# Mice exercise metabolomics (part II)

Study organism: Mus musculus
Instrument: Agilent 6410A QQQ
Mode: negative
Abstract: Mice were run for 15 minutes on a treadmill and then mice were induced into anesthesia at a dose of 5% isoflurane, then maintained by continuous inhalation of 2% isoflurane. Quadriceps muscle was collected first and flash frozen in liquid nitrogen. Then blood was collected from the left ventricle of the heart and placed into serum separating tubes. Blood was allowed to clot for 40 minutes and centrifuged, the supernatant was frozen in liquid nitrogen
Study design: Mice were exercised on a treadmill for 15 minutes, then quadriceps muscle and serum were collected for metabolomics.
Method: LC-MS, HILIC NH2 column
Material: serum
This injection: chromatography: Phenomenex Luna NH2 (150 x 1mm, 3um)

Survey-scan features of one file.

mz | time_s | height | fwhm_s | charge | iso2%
259.123 | 61 | 9.5e2 | 12 | - | -
277.134 | 61 | 8.9e2 | 22 | - | -
185.157 | 62 | 9.5e2 | 12 | - | -
289.080 | 62 | 9.0e2 | 14 | - | -
220.069 | 62 | 8.6e2 | 13 | - | -
115.044 | 62 | 7.6e2 | 62 | - | -
176.935 | 63 | 9.1e2 | 17 | - | -
207.204 | 65 | 7.6e2 | 47 | - | -
284.275 | 66 | 1.1e3 | 10 | - | -
280.991 | 66 | 9.4e2 | 10 | - | -
241.113 | 66 | 8.9e2 | 5 | - | -
286.917 | 67 | 1.0e3 | 33 | - | -
225.162 | 67 | 7.5e2 | 14 | - | -
277.128 | 69 | 7.8e2 | 9 | - | -
269.253 | 70 | 1.1e3 | 31 | - | -
274.060 | 70 | 1.0e3 | 14 | - | -
330.987 | 70 | 9.8e2 | 14 | - | -
263.049 | 70 | 9.7e2 | 37 | - | -
794.953 | 70 | 8.3e2 | 46 | - | -
326.037 | 70 | 8.0e2 | 7 | - | -
287.107 | 70 | 7.5e2 | 16 | - | -
188.946 | 71 | 9.4e2 | 30 | - | -
215.097 | 71 | 8.8e2 | 6 | - | -
204.921 | 71 | 8.1e2 | 11 | - | -
275.115 | 72 | 1.8e3 | 36 | - | -
261.063 | 72 | 1.1e3 | 50 | - | -
173.084 | 72 | 7.9e2 | 6 | - | -
325.030 | 73 | 1.0e3 | 5 | - | -
341.116 | 73 | 9.2e2 | 16 | - | -
333.166 | 73 | 7.5e2 | 6 | - | -
135.975 | 74 | 8.4e2 | 31 | - | -
345.164 | 74 | 7.5e2 | 10 | - | -
175.168 | 75 | 1.0e3 | 8 | - | -
241.221 | 78 | 1.8e3 | 33 | - | -
155.952 | 79 | 1.2e3 | 62 | - | -
129.061 | 79 | 1.2e3 | 61 | - | -
273.031 | 79 | 7.5e2 | 5 | - | -
271.096 | 80 | 1.5e3 | 8 | - | -
173.081 | 80 | 7.7e2 | 18 | - | -
210.928 | 81 | 1.3e3 | 7 | - | -
494.975 | 82 | 7.4e2 | 39 | - | -
230.993 | 84 | 1.2e3 | 58 | - | -
293.180 | 84 | 1.1e3 | 8 | - | -
215.095 | 84 | 8.4e2 | 5 | - | -
220.069 | 84 | 7.6e2 | 16 | - | -
254.910 | 84 | 7.4e2 | 27 | - | -
192.908 | 85 | 9.0e2 | 40 | - | -
253.075 | 85 | 7.8e2 | 7 | - | -
211.070 | 86 | 1.3e3 | 10 | - | -
274.065 | 86 | 1.1e3 | 7 | - | -
806.999 | 86 | 8.7e2 | 13 | - | -
210.923 | 87 | 1.6e3 | 26 | - | -
275.115 | 87 | 1.5e3 | 4 | - | -
261.064 | 87 | 1.1e3 | 13 | - | -
330.993 | 87 | 8.3e2 | 10 | - | -
235.003 | 87 | 7.5e2 | 12 | - | -
180.996 | 88 | 1.4e3 | 69 | - | -
255.032 | 88 | 1.0e3 | 18 | - | -
391.206 | 88 | 8.0e2 | 21 | - | -
185.087 | 89 | 1.0e3 | 10 | - | -
292.897 | 89 | 7.5e2 | 20 | - | -
289.078 | 89 | 7.3e2 | 18 | - | -
280.992 | 90 | 9.6e2 | 20 | - | -
194.063 | 90 | 9.2e2 | 38 | - | -
263.050 | 90 | 8.8e2 | 14 | - | -
347.174 | 90 | 8.3e2 | 10 | - | -
339.036 | 90 | 8.0e2 | 16 | - | -
277.136 | 90 | 8.0e2 | 22 | - | -
291.107 | 90 | 7.3e2 | 9 | - | -
225.087 | 91 | 1.5e3 | 40 | - | -
274.060 | 91 | 8.9e2 | 12 | - | -
277.130 | 91 | 7.6e2 | 8 | - | -
269.050 | 92 | 8.0e2 | 37 | - | -
215.041 | 92 | 7.9e2 | 17 | - | -
259.123 | 93 | 9.9e2 | 9 | - | -
129.057 | 93 | 9.3e2 | 10 | - | -
958.979 | 94 | 7.9e2 | 8 | - | -
225.091 | 95 | 1.5e3 | 19 | - | -
205.058 | 95 | 1.1e3 | 10 | - | -
544.969 | 95 | 7.5e2 | 42 | - | -
318.155 | 95 | 7.3e2 | 10 | - | -
585.339 | 96 | 1.4e3 | 9 | - | -
130.997 | 96 | 1.3e3 | 16 | - | -
132.940 | 96 | 1.1e3 | 18 | - | -
403.310 | 96 | 1.0e3 | 7 | - | -
364.361 | 96 | 9.9e2 | 8 | - | -
224.171 | 96 | 9.8e2 | 14 | - | -
241.114 | 96 | 9.5e2 | 14 | - | -
168.968 | 96 | 8.2e2 | 13 | - | -
585.348 | 97 | 1.3e3 | 7 | - | -
155.074 | 97 | 9.8e2 | 44 | - | -
372.309 | 97 | 9.3e2 | 7 | - | -
127.045 | 97 | 8.7e2 | 16 | - | -
225.160 | 97 | 8.6e2 | 7 | - | -
187.102 | 97 | 7.7e2 | 12 | - | -
361.194 | 97 | 7.5e2 | 7 | - | -
394.981 | 97 | 7.5e2 | 60 | - | -
345.166 | 97 | 7.4e2 | 11 | - | -
265.153 | 98 | 1.7e3 | 79 | - | -
121.034 | 98 | 1.6e3 | 13 | - | -
